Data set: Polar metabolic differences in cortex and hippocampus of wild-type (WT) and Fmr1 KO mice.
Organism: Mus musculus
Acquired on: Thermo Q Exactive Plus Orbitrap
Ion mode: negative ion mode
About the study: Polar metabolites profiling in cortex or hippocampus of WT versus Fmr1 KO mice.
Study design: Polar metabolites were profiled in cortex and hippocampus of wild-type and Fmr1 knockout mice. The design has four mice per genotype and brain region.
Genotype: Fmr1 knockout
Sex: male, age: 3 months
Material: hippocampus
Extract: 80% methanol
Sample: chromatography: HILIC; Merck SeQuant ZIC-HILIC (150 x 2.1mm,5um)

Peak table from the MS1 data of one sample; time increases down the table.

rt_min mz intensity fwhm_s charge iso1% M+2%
0.77 123.055 2.1e5 29 1 9 -
0.77 82.040 1.9e5 19 - - -
0.77 186.078 1.9e5 28 - - -
0.77 144.056 1.6e5 15 - - -
0.77 175.062 1.6e5 16 - - -
0.77 146.071 1.4e5 19 - - -
0.77 198.078 1.4e5 16 - - -
0.77 138.066 1.2e5 23 - - -
0.77 189.077 1.1e5 16 - - -
0.77 114.018 1.0e5 28 - - -
0.77 187.062 9.4e4 18 - - -
0.77 146.035 9.4e4 42 - - -
0.77 96.055 8.8e4 44 - - -
0.77 173.046 8.8e4 44 - - -
0.77 125.034 8.5e4 18 - - -
0.77 183.067 8.0e4 16 - - -
0.77 119.024 7.3e4 16 - - -
0.77 119.060 7.2e4 19 - - -
0.77 216.089 6.6e4 25 - - -
0.77 164.046 6.6e4 16 - - -
0.77 201.077 6.5e4 10 - - -
0.77 200.093 6.1e4 16 - - -
0.77 164.082 5.6e4 18 - - -
0.77 174.066 5.5e4 15 - - -
0.77 152.046 5.0e4 18 - - -
0.77 158.071 4.9e4 26 - - -
0.77 196.062 4.8e4 19 - - -
0.77 169.051 4.7e4 18 - - -
0.77 166.061 4.6e4 19 - - -
0.77 160.062 4.6e4 16 - - -
0.77 239.105 4.2e4 19 - - -
0.77 155.035 3.9e4 15 - - -
0.77 122.071 3.8e4 12 - - -
0.77 94.003 3.6e4 7 - - -
0.77 230.104 3.5e4 10 - - -
0.77 224.094 3.4e4 12 - - -
0.79 121.051 3.1e5 18 1 6 -
0.79 157.051 2.7e5 18 - - -
0.79 92.024 2.5e5 26 - - -
0.79 159.067 2.4e5 16 - - -
0.79 147.067 2.3e5 16 - - -
0.79 163.062 2.2e5 26 - - -
0.79 136.051 2.2e5 9 1 5 -
0.79 124.050 1.8e5 37 - - -
0.79 121.040 1.7e5 32 - - -
0.79 122.035 1.6e5 9 - - -
0.79 81.044 1.6e5 37 - - -
0.79 162.066 1.5e5 18 - - -
0.79 172.062 1.1e5 16 - - -
0.79 149.046 1.1e5 35 - - -
0.79 213.089 9.9e4 18 - - -
0.79 160.051 9.5e4 18 - - -
0.79 108.055 9.3e4 18 - - -
0.79 99.019 7.7e4 37 - - -
0.79 116.024 7.5e4 26 - - -
0.79 174.078 7.4e4 15 - - -
0.79 190.073 7.4e4 16 - - -
0.79 158.046 6.7e4 16 - - -
0.79 97.039 6.7e4 19 - - -
0.79 135.055 6.5e4 28 - - -
0.79 138.030 5.9e4 10 - - -
0.79 135.030 5.9e4 15 - - -
0.79 203.093 5.9e4 10 - - -
0.79 188.057 5.8e4 15 - - -
0.79 123.019 5.8e4 47 - - -
0.79 162.078 5.5e4 26 - - -
0.79 191.093 5.3e4 18 - - -
0.79 188.093 5.0e4 15 - - -
0.79 204.088 4.9e4 18 - - -
0.79 139.050 4.6e4 18 - - -
0.79 191.057 4.2e4 16 - - -
0.79 158.035 3.9e4 16 - - -
0.79 117.020 3.6e4 15 - - -
0.79 140.045 3.6e4 18 - - -
0.79 115.029 3.6e4 18 - - -
0.79 211.073 3.5e4 19 - - -
0.79 176.046 3.4e4 15 - - -
0.79 218.104 3.2e4 16 - - -
0.81 225.089 7.5e4 19 - - -
0.81 228.089 5.9e4 13 - - -
0.81 135.019 3.5e4 26 - - -
0.89 143.107 2.6e5 4 - - -
0.89 166.065 3.2e4 67 - - -
0.94 116.927 1.8e5 28 - - -
0.96 122.966 4.3e4 44 - - -
0.98 100.984 4.2e4 74 - - -
0.98 200.057 3.2e4 9 - - -
1.03 118.040 2.1e5 9 - - -
1.06 200.094 5.4e4 10 - - -
1.06 214.073 3.8e4 10 - - -
1.06 169.051 3.5e4 9 - - -
1.06 227.105 3.2e4 16 - - -
1.08 129.091 1.8e5 19 - - -
1.08 206.046 4.3e4 39 - - -
1.08 232.924 4.2e4 45 - - -
1.11 143.107 2.7e5 13 - - -
1.13 154.946 1.1e5 7 - - -
1.18 82.028 2.9e5 7 - - -
1.18 121.028 2.5e5 16 - - -
1.18 188.939 4.7e4 67 - - -
1.18 140.046 3.4e4 20 - - -
1.18 170.081 3.3e4 48 - - -
1.18 114.935 3.2e4 9 - - -
1.23 204.913 4.8e4 54 - - -
1.23 110.975 3.3e4 79 - - -
1.30 91.029 3.0e5 7 - - -
1.30 90.008 2.7e5 44 - - -
1.30 92.024 2.5e5 23 - - -
1.30 121.051 2.3e5 12 - - -
1.30 133.051 1.7e5 22 - - -
1.30 147.067 1.4e5 18 - - -
1.30 138.066 8.1e4 29 - - -
1.30 216.089 5.5e4 16 - - -
1.30 196.062 4.5e4 9 - - -
1.30 162.078 4.1e4 9 - - -
1.30 214.073 4.1e4 9 - - -
1.30 228.932 4.0e4 34 - - -
1.30 200.057 3.5e4 12 - - -
1.30 241.084 3.2e4 5 - - -
1.33 121.028 2.6e5 64 - - -
1.33 105.045 2.2e5 18 - - -
1.33 118.040 2.0e5 15 1 7 -
1.33 128.034 1.5e5 64 - - -
1.33 172.062 1.0e5 16 - - -
1.33 158.046 5.4e4 10 - - -
1.33 152.046 5.3e4 16 - - -
1.33 156.056 4.9e4 15 - - -
1.33 237.089 4.7e4 6 - - -
1.33 203.093 4.6e4 10 - - -
1.33 135.067 4.5e4 15 - - -
1.33 120.019 4.0e4 13 - - -
1.33 169.051 3.6e4 9 - - -
1.33 178.061 3.5e4 9 - - -
1.33 174.078 3.5e4 9 - - -
1.33 142.040 3.3e4 9 - - -
1.33 191.057 3.2e4 15 - - -
1.33 199.062 3.2e4 7 - - -
1.35 134.046 7.0e4 64 - - -
1.40 881.520 1.1e5 12 - - -
1.40 820.526 9.8e4 9 - - -
1.40 332.174 5.6e4 8 - - -
1.40 781.479 5.2e4 9 - - -
1.40 856.511 4.5e4 7 - - -
1.40 769.503 4.2e4 7 - - -
1.42 778.516 2.5e5 14 1 46 -
1.42 92.727 2.4e5 9 - - -
1.42 804.532 2.1e5 13 1 53 -
1.42 833.520 2.0e5 10 - - -
1.42 832.515 2.0e5 10 - - -
1.42 879.609 1.9e5 16 - - -
1.42 882.529 1.3e5 10 - - -
1.42 92.839 1.1e5 9 - - -
1.42 98.508 8.4e4 14 - - -
1.42 860.593 7.5e4 13 1 44 -
1.42 808.511 7.4e4 10 - - -
1.42 89.618 6.8e4 10 - - -
1.42 878.500 6.7e4 9 1 70 -
1.42 721.504 6.2e4 9 - - -
1.42 362.714 6.2e4 9 2 45 -
1.42 92.726 6.1e4 10 - - -
1.42 758.499 5.6e4 9 - - -
1.42 463.265 5.0e4 9 2 49 -
1.42 98.395 4.5e4 9 - - -
1.42 489.278 4.3e4 8 - - -
1.42 403.753 4.1e4 9 2 32 -
1.42 773.534 3.3e4 7 - - -
1.43 465.305 1.9e5 9 1 29 -
1.43 661.440 1.4e5 7 1 45 10
1.43 440.761 5.4e4 8 2 44 -
1.43 564.345 3.8e4 10 1 42 -
1.43 402.745 3.8e4 10 2 82 -
1.45 404.761 2.6e5 9 2 50 -
1.45 747.519 2.6e5 12 1 44 16
1.45 890.640 2.5e5 16 - - -
1.45 862.611 2.1e5 16 1 46 -
1.45 223.028 1.9e5 22 - - -
1.45 98.396 1.8e5 10 - - -
1.45 239.059 1.8e5 23 - - -
1.45 746.514 1.6e5 13 - - -
1.45 850.574 1.5e5 16 1 58 -
1.45 418.777 1.5e5 10 2 41 -
1.45 415.754 1.3e5 8 2 37 -
1.45 421.227 1.2e5 10 1 23 -
1.45 809.515 9.9e4 13 - - -
1.45 313.079 8.7e4 17 - - -
1.45 589.366 7.9e4 9 2 74 -
1.45 782.501 6.4e4 10 - - -
1.45 734.500 5.9e4 6 - - -
1.45 149.009 5.8e4 12 - - -
1.45 435.288 5.8e4 17 1 23 -
1.45 764.523 5.7e4 9 - - -
1.45 909.551 5.1e4 7 - - -
1.45 407.785 4.9e4 12 - - -
1.45 123.901 4.6e4 32 - - -
1.45 905.624 4.4e4 13 - - -
1.45 87.618 4.4e4 12 - - -
1.45 876.589 4.2e4 7 - - -
1.45 91.395 4.0e4 12 - - -
1.45 84.503 3.7e4 6 - - -
1.45 886.601 3.6e4 10 - - -
1.45 163.076 3.4e4 6 - - -
1.45 383.353 3.2e4 10 - - -
1.45 438.746 3.2e4 9 2 82 -
1.45 353.216 4.7e4 19 - - -
1.47 766.542 2.9e5 13 1 51 -
1.47 165.040 2.9e5 20 - - -
1.47 889.629 2.3e5 16 - - -
1.47 774.545 1.4e5 13 1 63 -
1.47 85.771 8.0e4 7 - - -
1.47 85.827 6.6e4 7 - - -
1.47 722.512 5.1e4 13 - - -
1.47 772.529 5.0e4 9 - - -
1.47 866.555 4.8e4 9 - - -
1.48 690.905 1.2e5 11 2 72 -
1.48 407.257 6.2e4 23 - - -
1.48 427.322 5.5e4 17 1 33 -
1.48 228.089 5.3e4 13 - - -
1.48 230.104 3.3e4 6 - - -
1.50 481.750 1.3e5 14 - - -
1.50 481.246 1.1e5 15 - - -
1.50 477.226 9.0e4 16 2 57 -
1.50 904.620 7.8e4 13 - - -
1.50 842.557 7.6e4 12 1 48 -
1.50 750.546 7.5e4 16 1 44 -
1.50 95.024 6.0e4 6 - - -
1.50 775.953 6.0e4 6 - - -
1.50 483.227 5.7e4 14 - - -
1.50 870.588 5.3e4 9 - - -
1.50 787.455 5.2e4 7 - - -
1.50 513.739 4.8e4 12 - - -
1.50 137.060 3.4e4 88 - - -
1.50 700.530 3.3e4 6 - - -
1.50 468.239 2.6e5 13 2 54 -
1.50 498.247 7.0e4 13 - - -
1.50 461.735 5.3e4 17 2 57 -
1.50 419.257 4.3e4 18 1 31 -
1.50 689.897 3.7e4 9 - - -
1.52 820.571 2.4e5 26 1 58 -
1.52 794.555 2.0e5 27 1 44 -
1.52 85.772 1.4e5 7 - - -
1.52 891.645 1.2e5 17 - - -
1.52 937.477 1.2e5 13 2 77 -
1.52 965.515 9.5e4 14 1 61 -
1.52 757.918 8.4e4 7 2 74 -
1.52 673.482 7.5e4 33 1 43 -
1.52 748.931 7.5e4 10 2 79 -
1.52 816.577 5.4e4 9 - - -
1.52 85.883 4.8e4 7 - - -
1.52 104.278 4.3e4 9 - - -
1.52 497.242 2.2e5 14 2 56 -
1.52 563.281 4.4e4 13 2 63 -
1.52 255.246 4.0e4 7 - - -
1.52 483.729 3.8e4 12 2 36 -
1.54 785.949 2.5e5 12 2 66 -
1.54 952.499 1.9e5 10 2 88 -
1.54 802.440 1.3e5 9 2 68 -
1.54 85.827 1.2e5 9 - - -
1.54 880.613 9.0e4 14 - - -
1.54 791.590 6.8e4 10 1 56 -
1.54 457.247 5.9e4 16 2 41 -
1.54 513.237 5.8e4 16 - - -
1.54 297.047 5.7e4 20 - - -
1.54 104.334 4.9e4 6 - - -
1.54 283.251 4.2e4 12 - - -
1.54 450.185 3.3e4 13 2 82 -
1.55 337.206 5.0e4 25 - - -
1.55 283.248 5.0e4 23 - - -
1.55 644.503 4.9e4 35 - - -
1.55 311.296 4.6e4 28 - - -
1.55 625.319 3.4e4 14 - - -
1.55 261.646 3.4e4 6 - - -
1.55 699.497 3.3e4 13 - - -
1.57 557.300 1.7e5 20 1 28 -
1.57 906.636 1.6e5 17 1 50 -
1.57 836.955 9.5e4 6 - - -
1.57 294.651 5.9e4 21 - - -
1.57 822.581 5.3e4 9 - - -
1.57 483.760 4.0e4 17 - - -
1.57 323.190 3.9e4 22 - - -
1.59 337.133 1.7e5 13 1 22 -
1.59 410.237 1.7e5 23 - - -
1.59 953.502 9.5e4 10 - - -
1.59 307.195 6.9e4 22 - - -
1.59 447.720 3.2e4 3 - - -
1.60 610.980 1.3e5 10 - - -
1.60 255.245 6.3e4 19 - - -
1.60 397.226 3.8e4 25 - - -
1.60 625.654 3.7e4 12 - - -
1.62 133.051 2.9e5 6 - - -
1.62 130.040 2.8e5 7 - - -
1.62 118.040 2.7e5 7 - - -
1.62 92.024 2.7e5 7 - - -
1.62 82.028 2.7e5 9 - - -
1.62 157.051 2.6e5 7 - - -
1.62 918.558 2.5e5 11 - - -
1.62 159.067 2.5e5 6 - - -
1.62 150.066 2.3e5 7 - - -
1.62 103.557 2.2e5 13 - - -
1.62 148.051 2.2e5 7 - - -
1.62 136.050 2.2e5 7 - - -
1.62 107.024 1.8e5 6 - - -
1.62 945.507 1.7e5 17 2 100 -
1.62 229.498 1.6e5 10 - - -
1.62 122.035 1.6e5 6 - - -
1.62 917.732 1.6e5 7 3 207 -
1.62 162.066 1.5e5 4 - - -
1.62 362.237 1.5e5 16 - - -
1.62 229.372 1.5e5 13 - - -
1.62 124.050 1.5e5 7 - - -
1.62 198.078 1.2e5 7 - - -
1.62 279.164 1.2e5 15 - - -
1.62 910.975 1.1e5 11 - - -
1.62 229.623 1.0e5 11 - - -
1.62 353.200 1.0e5 23 - - -
1.62 483.273 9.0e4 17 - - -
1.62 612.655 8.6e4 10 - - -
1.62 321.211 8.3e4 22 - - -
1.62 307.158 8.1e4 14 1 19 100
1.62 225.089 7.9e4 4 - - -
1.62 388.253 5.9e4 20 - - -
1.62 103.668 5.4e4 7 - - -
1.62 341.206 3.6e4 19 - - -
1.62 327.164 3.6e4 13 - - -
1.62 555.273 2.1e5 18 1 27 6
1.62 620.661 1.2e5 11 3 108 -
1.62 510.292 8.3e4 20 - - -
1.62 590.311 5.4e4 23 - - -
1.62 697.357 4.1e4 23 - - -
1.62 507.273 4.1e4 20 1 44 -
1.62 612.990 3.8e4 10 - - -
1.62 337.185 3.3e4 19 - - -
1.64 103.501 2.6e5 11 - - -
1.64 924.484 2.1e5 10 2 104 -
1.64 123.055 1.9e5 9 - - -
1.64 309.174 1.7e5 15 - - -
1.64 531.273 1.7e5 13 1 28 -
1.64 737.361 1.7e5 11 - - -
1.64 313.165 1.7e5 22 1 23 -
1.64 279.127 1.6e5 10 1 24 -
1.64 959.526 1.1e5 13 - - -
1.64 522.237 9.1e4 17 2 71 -
1.64 608.321 8.7e4 23 - - -
1.64 103.500 7.6e4 13 - - -
1.64 327.190 7.3e4 20 - - -
1.64 521.734 6.6e4 19 - - -
1.64 303.233 6.4e4 21 - - -
1.64 229.309 6.3e4 9 - - -
1.64 295.175 4.3e4 7 - - -
1.64 298.247 4.1e4 14 - - -
1.64 230.104 3.6e4 6 - - -
1.64 270.125 3.5e4 6 - - -
1.64 496.234 3.2e4 13 - - -
1.64 390.269 7.8e4 22 - - -
1.64 269.122 7.5e4 9 - - -
1.64 411.241 5.2e4 19 - - -
1.64 511.305 4.2e4 26 1 32 -
1.64 652.309 3.3e4 7 - - -
1.66 612.320 2.8e5 10 - - -
1.66 509.289 2.7e5 20 - - -
1.66 522.284 2.3e5 23 - - -
1.66 928.468 1.7e5 17 2 74 -
1.66 610.645 1.3e5 10 - - -
1.66 299.259 1.2e5 19 - - -
1.66 281.143 1.0e5 10 - - -
1.66 295.137 7.4e4 10 - - -
1.66 213.078 5.9e4 6 - - -
1.66 323.169 5.9e4 17 - - -
1.66 328.184 5.5e4 12 - - -
1.66 363.241 4.3e4 17 - - -
1.66 249.078 4.0e4 7 - - -
1.66 645.506 3.5e4 24 - - -
1.66 267.153 3.3e4 13 - - -
1.67 570.275 5.1e4 23 - - -
1.67 437.268 4.0e4 32 - - -
1.67 295.228 3.5e4 32 - - -
1.67 602.329 3.4e4 33 - - -
1.69 271.228 2.6e5 16 - - -
1.69 958.516 1.5e5 11 2 87 -
1.69 249.149 1.2e5 18 - - -
1.69 745.698 1.2e5 10 3 94 -
1.69 279.197 1.0e5 12 - - -
1.69 255.197 9.0e4 13 - - -
1.69 283.192 6.9e4 14 - - -
1.69 544.269 6.6e4 20 - - -
1.69 103.555 6.4e4 13 - - -
1.69 341.196 6.1e4 31 - - -
1.69 152.995 5.5e4 22 - - -
1.69 478.294 5.4e4 29 1 25 -
1.69 243.116 5.4e4 9 - - -
1.69 255.106 5.3e4 6 - - -
1.69 255.070 4.4e4 7 - - -
1.69 622.298 4.4e4 19 - - -
1.69 481.314 4.1e4 29 - - -
1.69 624.198 3.9e4 3 - - -
1.69 253.181 3.5e4 12 - - -
1.69 651.973 3.5e4 7 - - -
1.69 283.101 3.4e4 7 - - -
1.69 233.154 1.3e5 17 1 13 -
1.69 269.131 1.2e5 13 1 17 -
1.69 643.289 7.7e4 20 1 39 -
